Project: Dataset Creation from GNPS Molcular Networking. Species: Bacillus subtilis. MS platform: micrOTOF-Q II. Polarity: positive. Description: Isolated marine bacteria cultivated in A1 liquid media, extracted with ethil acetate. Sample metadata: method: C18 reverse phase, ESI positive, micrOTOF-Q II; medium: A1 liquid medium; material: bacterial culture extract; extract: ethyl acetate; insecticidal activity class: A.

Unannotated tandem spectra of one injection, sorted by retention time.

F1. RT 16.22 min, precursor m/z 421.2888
(105.069,65%) (108.123,19%) (144.042,19%) (268.203,33%) (269.111,27%) (275.191,34%)
(286.091,20%) (305.199,20%) (307.232,45%) (313.128,21%) (314.172,28%) (318.146,22%)
(325.262,25%) (334.225,20%) (344.246,22%) (350.905,24%) (353.130,19%) (353.239,100%)
(355.250,23%) (359.156,30%) (368.237,21%) (371.259,70%) (380.346,39%) (385.277,43%)
(387.259,21%) (389.253,35%) (402.157,19%) (421.283,91%)

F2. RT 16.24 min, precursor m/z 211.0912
(113.037,4%) (115.053,100%) (116.054,13%) (139.054,5%) (140.050,23%) (141.053,8%)
(142.063,5%) (167.061,4%) (168.068,4%) (169.078,9%) (211.088,5%)

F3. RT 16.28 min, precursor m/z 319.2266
(91.052,69%) (95.071,25%) (96.056,33%) (103.056,30%) (105.065,64%) (109.067,100%)
(115.063,38%) (119.086,57%) (121.096,30%) (122.111,30%) (125.092,32%) (129.053,27%)
(131.102,25%) (135.101,33%) (144.101,42%) (160.095,26%) (260.186,31%) (263.153,28%)
(265.180,37%) (274.130,37%) (282.177,32%) (288.177,37%) (289.233,33%) (301.225,28%)
(302.252,32%) (305.208,28%) (316.104,27%) (317.126,39%)

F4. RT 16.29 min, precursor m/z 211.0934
(113.037,4%) (114.040,4%) (115.054,100%) (116.055,14%) (139.053,8%) (140.049,38%)
(141.055,10%) (142.062,7%) (166.063,3%) (167.062,6%) (168.069,9%) (169.077,19%)
(193.079,4%) (211.094,9%)

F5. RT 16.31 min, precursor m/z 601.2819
(88.069,10%) (269.145,7%) (279.087,8%) (288.297,35%) (289.290,10%) (295.125,51%)
(322.108,15%) (323.113,9%) (337.125,10%) (347.179,8%) (349.111,14%) (350.126,89%)
(351.129,13%) (353.213,6%) (384.123,10%) (394.138,10%) (397.152,8%) (440.172,100%)
(441.180,63%) (442.193,8%) (448.197,7%) (459.227,6%) (461.212,7%) (491.215,7%)
(561.246,8%) (567.409,9%) (585.403,7%) (601.286,25%)

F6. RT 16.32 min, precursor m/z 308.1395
(91.047,31%) (94.064,22%) (98.055,32%) (103.050,38%) (105.069,46%) (110.067,11%)
(117.065,32%) (120.071,24%) (124.106,20%) (134.111,8%) (145.084,36%) (160.086,15%)
(256.244,32%) (262.125,25%) (264.133,24%) (272.193,34%) (275.212,24%) (275.840,10%)
(277.144,17%) (281.083,48%) (282.125,33%) (285.186,5%) (289.887,5%) (291.063,27%)
(291.205,58%) (293.217,37%) (306.127,28%) (308.135,100%)

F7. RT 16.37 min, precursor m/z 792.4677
(126.091,18%) (290.180,7%) (293.159,4%) (312.125,6%) (315.138,4%) (318.172,15%)
(324.109,12%) (326.135,5%) (334.174,8%) (338.124,8%) (349.118,5%) (351.260,4%)
(353.243,6%) (369.215,5%) (371.246,4%) (373.271,4%) (384.111,6%) (386.263,5%)
(387.263,5%) (396.161,7%) (408.228,5%) (415.206,4%) (416.131,4%) (432.143,4%)
(441.227,4%) (495.203,12%) (650.394,4%) (792.462,100%)

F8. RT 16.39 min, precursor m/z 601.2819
(130.085,3%) (295.121,10%) (296.121,4%) (322.130,12%) (350.128,100%) (351.131,25%)
(440.173,9%) (441.181,4%) (601.279,6%)

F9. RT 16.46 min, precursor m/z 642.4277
(98.092,3%) (189.816,2%) (274.695,3%) (287.188,2%) (288.291,5%) (312.096,2%)
(317.224,3%) (323.112,3%) (327.216,3%) (341.308,2%) (355.262,18%) (356.275,3%)
(373.270,10%) (374.277,5%) (393.149,4%) (396.335,4%) (411.126,3%) (414.154,3%)
(431.292,8%) (438.141,3%) (455.130,2%) (511.342,4%) (582.405,12%) (583.403,8%)
(613.286,3%) (614.223,3%) (625.407,3%) (642.423,100%)

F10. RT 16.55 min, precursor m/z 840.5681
(200.790,4%) (268.852,3%) (297.084,3%) (328.067,4%) (355.270,15%) (371.244,4%)
(373.275,4%) (376.055,5%) (396.215,4%) (398.133,4%) (408.160,10%) (417.300,4%)
(427.170,4%) (427.434,3%) (431.061,4%) (431.275,69%) (431.424,11%) (432.282,100%)
(433.280,42%) (434.267,5%) (435.225,6%) (437.226,4%) (462.203,7%) (462.410,5%)
(472.333,3%) (698.550,4%) (769.465,3%) (817.574,5%)

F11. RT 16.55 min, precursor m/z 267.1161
(93.055,18%) (105.031,12%) (116.908,2%) (140.051,4%) (168.063,11%) (169.072,13%)
(183.050,15%) (206.133,16%) (249.097,11%) (265.093,10%) (267.120,100%)

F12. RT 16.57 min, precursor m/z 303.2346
(91.052,45%) (107.081,77%) (111.114,70%) (119.099,100%) (120.062,79%) (122.079,87%)
(127.102,72%) (131.086,66%) (142.084,40%) (195.073,40%) (275.210,49%) (283.180,15%)
(284.194,72%) (286.125,77%) (287.216,79%) (288.992,60%)

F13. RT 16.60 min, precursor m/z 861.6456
(109.105,17%) (271.205,11%) (280.140,18%) (355.266,23%) (356.273,26%) (363.303,60%)
(364.306,57%) (365.301,13%) (367.285,12%) (373.266,37%) (374.279,12%) (381.311,78%)
(382.323,74%) (383.322,24%) (399.322,100%) (400.324,79%) (401.325,12%) (417.343,78%)
(418.347,79%) (453.338,12%) (454.186,28%) (454.347,38%) (455.180,13%) (455.370,14%)
(456.280,15%) (826.613,25%) (827.607,24%) (845.639,18%)

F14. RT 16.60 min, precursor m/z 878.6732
(109.093,16%) (355.267,47%) (356.269,30%) (357.272,26%) (364.302,41%) (365.299,13%)
(374.267,23%) (381.309,77%) (382.319,97%) (383.314,14%) (399.324,18%) (400.334,24%)
(417.331,45%) (418.344,60%) (419.339,13%) (427.320,41%) (437.345,15%) (453.372,13%)
(454.352,43%) (456.275,14%) (470.383,50%) (471.383,74%) (472.387,58%) (473.260,15%)
(475.329,14%) (862.651,88%) (863.648,100%) (864.652,23%)

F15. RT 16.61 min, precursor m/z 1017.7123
(335.237,4%) (555.391,11%) (556.397,7%) (573.403,16%) (574.406,8%) (591.410,28%)
(592.415,16%) (593.419,7%) (609.425,100%) (610.429,59%) (611.431,17%)

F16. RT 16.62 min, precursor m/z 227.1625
(99.073,10%) (100.110,100%) (106.041,21%) (115.074,24%) (116.050,20%) (123.074,20%)
(127.109,19%) (143.123,23%) (225.204,43%)

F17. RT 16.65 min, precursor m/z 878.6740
(319.251,14%) (355.273,16%) (356.270,24%) (357.265,36%) (363.305,38%) (364.307,37%)
(373.267,30%) (381.315,76%) (382.318,95%) (399.326,45%) (400.332,59%) (401.337,24%)
(415.175,13%) (417.331,53%) (418.334,41%) (419.338,29%) (426.314,14%) (427.319,23%)
(435.340,19%) (453.353,22%) (454.370,23%) (470.386,22%) (471.389,64%) (472.395,33%)
(473.367,19%) (862.639,86%) (863.651,100%) (864.642,18%)

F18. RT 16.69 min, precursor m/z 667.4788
(105.071,4%) (107.082,7%) (109.098,3%) (337.255,3%) (355.263,100%) (356.265,28%)
(373.273,95%) (374.277,23%)

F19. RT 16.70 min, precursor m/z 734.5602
(255.212,12%) (256.211,3%) (273.213,10%) (324.128,5%) (326.267,17%) (327.264,4%)
(337.250,7%) (355.261,85%) (356.264,28%) (373.274,33%) (374.275,7%) (377.228,26%)
(378.233,13%) (391.285,5%) (426.319,100%) (427.325,28%) (475.336,9%) (476.337,4%)
(699.518,5%) (717.527,30%) (718.532,17%) (719.541,4%)

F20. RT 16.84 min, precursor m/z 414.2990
(91.054,10%) (95.082,5%) (105.074,10%) (107.092,7%) (118.102,5%) (119.093,9%)
(125.129,5%) (133.106,7%) (258.108,5%) (272.178,5%) (280.178,6%) (281.219,6%)
(304.204,10%) (306.183,7%) (313.179,6%) (318.301,5%) (321.258,25%) (322.256,7%)
(332.219,8%) (339.263,51%) (340.263,11%) (395.194,9%) (396.139,8%) (397.132,8%)
(397.341,6%) (411.231,6%) (412.349,14%) (414.297,100%)

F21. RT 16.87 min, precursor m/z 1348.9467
(414.300,100%) (415.303,28%) (416.300,5%) (432.310,90%) (433.314,27%) (434.316,6%)
(450.321,23%) (451.321,8%) (899.636,92%) (900.635,52%) (901.640,16%) (902.644,5%)

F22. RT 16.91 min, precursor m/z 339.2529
(91.042,50%) (95.079,23%) (103.048,30%) (105.066,100%) (107.077,28%) (109.098,22%)
(119.088,27%) (125.106,30%) (128.066,23%) (131.085,27%) (138.876,33%) (144.981,22%)
(252.071,23%) (258.160,28%) (267.019,24%) (269.220,71%) (276.989,27%) (285.229,25%)
(288.231,24%) (293.175,45%) (293.253,22%) (295.218,23%) (304.758,20%) (305.243,84%)
(306.256,20%) (310.019,26%) (320.158,25%) (337.229,22%)

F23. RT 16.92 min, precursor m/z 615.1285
(281.194,3%) (316.115,5%) (319.056,100%) (320.061,13%) (323.177,8%) (332.204,3%)
(350.126,6%) (355.285,3%) (356.316,7%) (360.076,7%) (398.201,3%) (577.369,3%)
(612.434,4%) (613.380,8%)

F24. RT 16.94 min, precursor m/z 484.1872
(110.083,2%) (268.088,3%) (269.110,6%) (293.106,12%) (294.115,5%) (295.120,23%)
(310.094,3%) (312.097,3%) (321.100,47%) (322.107,3%) (335.078,3%) (336.114,3%)
(337.102,2%) (338.125,16%) (339.109,5%) (340.099,4%) (353.131,40%) (354.141,5%)
(364.096,4%) (395.276,2%) (396.133,43%) (397.142,8%) (399.145,2%) (413.305,3%)
(431.305,2%) (441.168,3%) (482.353,3%) (484.188,100%)

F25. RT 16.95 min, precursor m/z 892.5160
(117.103,57%) (167.083,48%) (315.232,36%) (322.197,33%) (324.213,46%) (340.096,39%)
(356.088,43%) (364.096,34%) (397.226,45%) (407.251,54%) (435.160,37%) (445.152,47%)
(446.119,52%) (446.222,43%) (467.240,44%) (472.315,45%) (479.205,34%) (484.193,100%)
(485.179,49%) (486.218,61%) (487.275,34%) (501.317,43%) (508.185,36%) (565.212,38%)
(578.282,38%) (595.342,34%) (715.501,45%) (866.516,40%)

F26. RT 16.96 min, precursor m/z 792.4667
(112.073,21%) (277.169,8%) (279.229,8%) (289.237,7%) (304.158,10%) (310.107,14%)
(311.120,9%) (315.191,9%) (320.163,17%) (369.242,10%) (370.243,8%) (375.245,9%)
(377.236,8%) (379.109,8%) (380.252,10%) (385.175,11%) (387.144,11%) (396.122,10%)
(414.307,10%) (439.311,14%) (450.324,9%) (455.213,7%) (472.302,8%) (484.193,10%)
(494.290,11%) (764.496,8%) (765.482,12%) (792.458,100%)

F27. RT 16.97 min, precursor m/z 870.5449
(131.089,39%) (259.049,44%) (292.030,37%) (303.878,33%) (313.067,33%) (334.209,37%)
(341.124,32%) (361.204,32%) (375.144,39%) (414.307,74%) (424.335,36%) (427.134,36%)
(430.276,47%) (436.140,33%) (437.197,48%) (441.075,37%) (447.257,37%) (449.267,33%)
(450.311,100%) (461.156,32%) (464.180,35%) (475.320,34%) (484.188,72%) (493.165,39%)
(515.178,37%) (548.307,41%) (614.249,37%) (835.479,34%)

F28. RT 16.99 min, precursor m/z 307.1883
(93.051,3%) (94.042,4%) (101.012,3%) (105.050,4%) (106.058,3%) (107.041,4%)
(109.048,4%) (119.075,5%) (121.044,4%) (122.050,3%) (128.056,4%) (128.099,4%)
(131.073,5%) (136.072,4%) (263.109,3%) (264.265,4%) (269.178,3%) (273.103,4%)
(273.194,3%) (277.065,3%) (288.092,6%) (289.186,4%) (290.112,4%) (291.180,7%)
(292.117,3%) (293.068,13%) (305.079,4%) (307.190,100%)

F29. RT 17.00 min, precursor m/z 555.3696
(91.049,3%) (95.081,2%) (106.043,3%) (107.066,2%) (120.019,2%) (131.127,2%)
(141.103,3%) (216.218,2%) (310.094,2%) (311.212,2%) (339.126,2%) (345.215,2%)
(355.253,2%) (355.346,2%) (367.172,5%) (373.283,4%) (374.318,3%) (392.154,3%)
(422.116,3%) (499.319,3%) (503.303,3%) (535.342,3%) (536.364,2%) (537.351,3%)
(552.352,3%) (553.348,28%) (553.544,3%) (555.375,100%)

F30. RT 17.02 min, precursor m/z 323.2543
(91.052,14%) (103.046,10%) (105.071,77%) (107.117,20%) (108.076,16%) (110.996,11%)
(115.058,12%) (122.094,12%) (125.089,12%) (129.070,18%) (143.100,10%) (268.123,13%)
(268.849,10%) (271.254,11%) (272.282,11%) (273.169,14%) (276.140,100%) (276.858,11%)
(277.130,51%) (282.116,11%) (284.152,15%) (287.188,11%) (291.104,35%) (291.981,12%)
(305.243,14%) (307.220,19%) (308.090,18%) (321.117,29%)

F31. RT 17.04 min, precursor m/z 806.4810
(120.077,3%) (126.089,17%) (127.097,4%) (136.078,3%) (277.145,3%) (290.187,14%)
(291.192,14%) (294.177,3%) (301.231,4%) (317.155,5%) (317.218,4%) (318.180,9%)
(319.181,3%) (334.170,19%) (335.185,5%) (360.212,3%) (389.257,3%) (403.241,3%)
(417.244,6%) (418.247,3%) (429.247,3%) (431.270,3%) (437.238,3%) (443.174,4%)
(447.257,5%) (482.239,3%) (779.515,4%) (806.477,100%)

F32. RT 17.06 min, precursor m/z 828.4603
(267.069,4%) (326.213,3%) (327.255,3%) (367.185,4%) (368.105,3%) (369.146,3%)
(411.245,4%) (421.291,6%) (422.204,6%) (426.060,3%) (437.130,4%) (442.242,3%)
(460.156,3%) (467.268,3%) (468.238,3%) (506.297,4%) (588.312,5%) (668.467,3%)
(669.457,5%) (670.441,4%) (686.353,3%) (701.408,5%) (800.499,4%) (800.697,5%)
(801.456,10%) (802.475,3%) (811.485,4%) (828.462,100%)

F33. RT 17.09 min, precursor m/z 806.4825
(107.044,3%) (126.087,23%) (127.094,2%) (136.073,4%) (137.077,3%) (277.153,4%)
(290.188,19%) (291.188,3%) (318.182,8%) (319.187,3%) (334.171,18%) (335.181,10%)
(360.230,3%) (389.249,3%) (391.265,3%) (402.237,5%) (409.235,2%) (415.284,4%)
(417.253,6%) (437.223,4%) (447.254,6%) (453.259,3%) (482.242,4%) (530.323,2%)
(581.322,3%) (693.385,3%) (778.471,7%) (806.477,100%)

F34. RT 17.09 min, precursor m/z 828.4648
(260.091,4%) (291.244,3%) (302.110,3%) (319.206,4%) (322.213,3%) (323.178,7%)
(327.128,4%) (353.055,4%) (363.331,4%) (380.199,4%) (385.122,3%) (405.267,4%)
(438.285,4%) (446.120,3%) (484.191,4%) (503.357,3%) (517.165,3%) (520.306,3%)
(528.319,3%) (531.194,3%) (533.122,4%) (545.128,3%) (606.126,3%) (657.393,4%)
(800.451,6%) (801.466,12%) (810.474,3%) (828.465,100%)

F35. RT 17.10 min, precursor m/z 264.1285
(94.036,4%) (96.984,4%) (106.038,21%) (107.045,5%) (108.050,4%) (110.996,4%)
(112.013,4%) (119.035,6%) (121.051,100%) (122.056,16%) (123.065,29%) (126.031,6%)
(129.064,3%) (133.044,5%) (139.016,5%) (140.016,3%) (148.062,24%) (149.062,4%)
(164.014,8%) (196.065,13%) (208.067,6%) (264.130,19%)

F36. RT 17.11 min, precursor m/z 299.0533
(91.050,5%) (95.011,2%) (102.042,2%) (104.059,2%) (105.077,2%) (106.075,2%)
(107.083,1%) (108.084,4%) (115.047,2%) (121.037,3%) (121.085,2%) (128.057,4%)
(135.038,3%) (148.038,2%) (257.140,2%) (261.152,2%) (265.085,2%) (266.107,2%)
(268.135,2%) (270.984,1%) (271.061,3%) (272.098,2%) (280.230,2%) (282.207,3%)
(283.043,2%) (283.133,2%) (297.066,3%) (299.056,100%)

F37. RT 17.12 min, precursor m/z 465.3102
(95.081,3%) (107.076,3%) (112.033,4%) (120.075,4%) (131.088,6%) (267.190,3%)
(292.089,4%) (293.216,3%) (295.115,18%) (337.255,7%) (338.121,22%) (338.243,6%)
(339.144,6%) (339.327,3%) (355.246,4%) (395.285,5%) (397.320,3%) (410.283,4%)
(412.293,24%) (413.285,18%) (414.293,41%) (415.306,12%) (427.330,3%) (430.296,32%)
(431.301,6%) (432.310,8%) (449.294,4%) (465.306,100%)

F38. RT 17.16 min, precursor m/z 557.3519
(98.099,16%) (108.046,55%) (126.049,21%) (138.072,18%) (279.168,15%) (283.213,14%)
(291.212,48%) (303.147,16%) (307.195,35%) (332.248,20%) (333.131,27%) (339.265,22%)
(352.200,16%) (367.274,22%) (373.271,20%) (396.314,23%) (414.294,34%) (415.298,23%)
(423.254,15%) (521.334,18%) (522.336,20%) (538.170,15%) (539.347,100%) (540.340,34%)
(541.383,39%) (554.794,15%) (555.367,59%) (555.540,22%)

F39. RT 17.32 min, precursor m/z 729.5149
(100.038,10%) (102.088,13%) (112.035,8%) (165.104,6%) (265.116,6%) (270.244,9%)
(279.101,6%) (282.232,8%) (307.088,7%) (347.226,26%) (361.244,100%) (362.255,24%)
(363.246,8%) (369.266,15%) (370.286,7%) (381.270,25%) (401.232,10%) (414.312,15%)
(432.307,11%) (450.311,6%) (487.393,5%) (569.392,96%) (570.389,46%) (571.426,6%)
(581.383,20%) (582.394,9%) (727.538,9%) (729.507,90%)

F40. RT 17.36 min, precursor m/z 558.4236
(101.096,8%) (107.095,7%) (110.058,12%) (117.089,52%) (120.080,10%) (174.120,6%)
(175.153,9%) (278.137,7%) (291.218,28%) (292.211,6%) (297.079,9%) (303.172,6%)
(309.236,6%) (349.100,7%) (349.257,23%) (367.269,36%) (370.236,7%) (386.249,8%)
(396.339,9%) (414.289,6%) (418.189,10%) (458.217,7%) (483.358,16%) (527.363,7%)
(541.390,100%) (542.410,22%) (555.378,32%) (556.381,65%)

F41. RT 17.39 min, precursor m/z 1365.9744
(414.300,34%) (415.302,7%) (432.310,31%) (433.312,9%) (450.321,100%) (451.324,28%)
(452.330,6%) (472.304,5%) (899.633,43%) (900.640,25%) (901.641,8%) (916.661,24%)
(917.663,18%) (918.667,5%) (921.607,3%)

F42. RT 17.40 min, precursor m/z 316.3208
(91.050,2%) (105.050,2%) (106.081,3%) (107.113,2%) (109.052,1%) (111.076,2%)
(112.023,1%) (119.028,2%) (120.052,2%) (130.080,2%) (132.092,2%) (153.131,1%)
(257.112,1%) (266.769,1%) (271.094,3%) (274.064,1%) (279.141,1%) (283.161,2%)
(284.099,5%) (285.138,2%) (285.225,2%) (298.186,2%) (299.153,2%) (299.992,1%)
(300.275,1%) (314.325,2%) (314.722,1%) (316.320,100%)

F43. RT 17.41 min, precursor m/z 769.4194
(260.080,11%) (278.090,30%) (279.095,5%) (288.083,6%) (306.087,18%) (307.090,6%)
(316.123,4%) (320.105,100%) (321.110,17%) (323.185,4%) (324.105,5%) (363.255,7%)
(414.303,13%) (415.288,4%) (432.312,5%) (450.325,12%) (472.313,6%)

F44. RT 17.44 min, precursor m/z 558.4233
(98.103,7%) (102.085,10%) (110.052,9%) (117.091,90%) (118.091,11%) (130.042,10%)
(175.140,9%) (279.203,7%) (291.218,69%) (292.224,11%) (310.197,7%) (312.095,7%)
(349.255,13%) (361.258,11%) (367.274,22%) (373.240,11%) (394.300,7%) (396.318,8%)
(398.347,9%) (402.162,7%) (407.303,18%) (414.283,9%) (483.360,13%) (484.361,8%)
(541.395,100%) (542.395,15%) (555.380,76%) (556.381,51%)

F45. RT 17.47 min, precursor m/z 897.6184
(321.260,6%) (339.269,14%) (340.272,4%) (414.299,68%) (415.302,20%) (432.311,23%)
(433.316,7%) (450.320,100%) (451.321,27%)

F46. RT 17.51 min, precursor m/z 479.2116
(101.055,34%) (122.133,34%) (283.194,40%) (294.106,37%) (295.107,40%) (296.117,39%)
(299.237,39%) (300.205,38%) (305.111,47%) (306.132,61%) (315.091,41%) (321.128,42%)
(324.111,86%) (325.117,35%) (334.257,37%) (335.245,36%) (347.292,37%) (348.099,36%)
(355.254,100%) (361.110,40%) (364.254,42%) (407.311,51%) (419.300,37%) (426.308,39%)
(444.308,59%) (464.180,56%) (477.366,51%) (479.216,69%)

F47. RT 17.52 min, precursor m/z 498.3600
(94.059,17%) (105.064,20%) (108.057,20%) (115.071,18%) (262.145,19%) (267.066,29%)
(270.110,22%) (282.096,17%) (319.232,18%) (324.110,17%) (332.134,23%) (348.109,20%)
(355.263,100%) (355.376,25%) (356.267,49%) (371.253,26%) (382.239,18%) (389.263,17%)
(402.109,22%) (425.292,19%) (427.294,26%) (443.314,22%) (445.243,19%) (461.309,17%)
(466.240,26%) (481.132,19%) (483.210,25%) (496.222,79%)

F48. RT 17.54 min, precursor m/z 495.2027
(105.072,7%) (119.083,6%) (130.044,17%) (269.109,56%) (273.100,6%) (278.075,6%)
(295.116,18%) (296.100,9%) (297.111,12%) (301.135,6%) (306.088,10%) (311.180,9%)
(324.113,69%) (325.112,19%) (334.122,10%) (355.259,15%) (379.204,7%) (415.301,10%)
(421.296,7%) (426.307,7%) (433.257,6%) (438.324,7%) (444.304,9%) (450.194,7%)
(456.355,7%) (476.351,9%) (493.328,14%) (495.199,100%)

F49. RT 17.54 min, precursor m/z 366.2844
(91.050,8%) (95.030,3%) (98.061,4%) (99.077,7%) (103.036,4%) (105.065,13%)
(107.092,4%) (108.048,6%) (109.042,4%) (113.107,5%) (114.123,4%) (115.094,7%)
(121.060,4%) (130.059,4%) (141.059,4%) (157.113,6%) (260.086,4%) (268.135,11%)
(283.082,6%) (314.176,3%) (326.096,9%) (329.218,4%) (349.111,6%) (349.256,39%)
(349.383,3%) (350.256,8%) (363.250,10%) (364.248,100%)

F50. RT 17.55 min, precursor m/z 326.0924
(93.061,4%) (98.091,4%) (99.051,5%) (102.941,4%) (105.063,8%) (110.047,5%)
(220.966,4%) (253.071,4%) (255.099,34%) (256.115,5%) (268.107,5%) (273.098,14%)
(273.184,4%) (280.133,6%) (282.954,4%) (283.089,100%) (284.097,8%) (285.084,4%)
(291.189,7%) (292.194,5%) (296.146,4%) (297.130,4%) (308.066,4%) (308.164,4%)
(308.325,4%) (324.127,6%) (324.248,4%) (326.090,20%)

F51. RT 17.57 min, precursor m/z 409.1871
(95.083,8%) (97.999,5%) (112.083,4%) (117.090,5%) (119.092,6%) (133.065,5%)
(167.052,4%) (185.057,4%) (266.127,100%) (267.137,19%) (275.164,4%) (277.096,8%)
(285.176,5%) (294.125,30%) (295.122,4%) (303.202,4%) (309.131,5%) (323.074,4%)
(330.030,4%) (338.257,4%) (353.242,4%) (354.241,6%) (355.240,4%) (361.218,7%)
(362.235,5%) (389.283,4%) (390.270,8%) (407.232,18%)
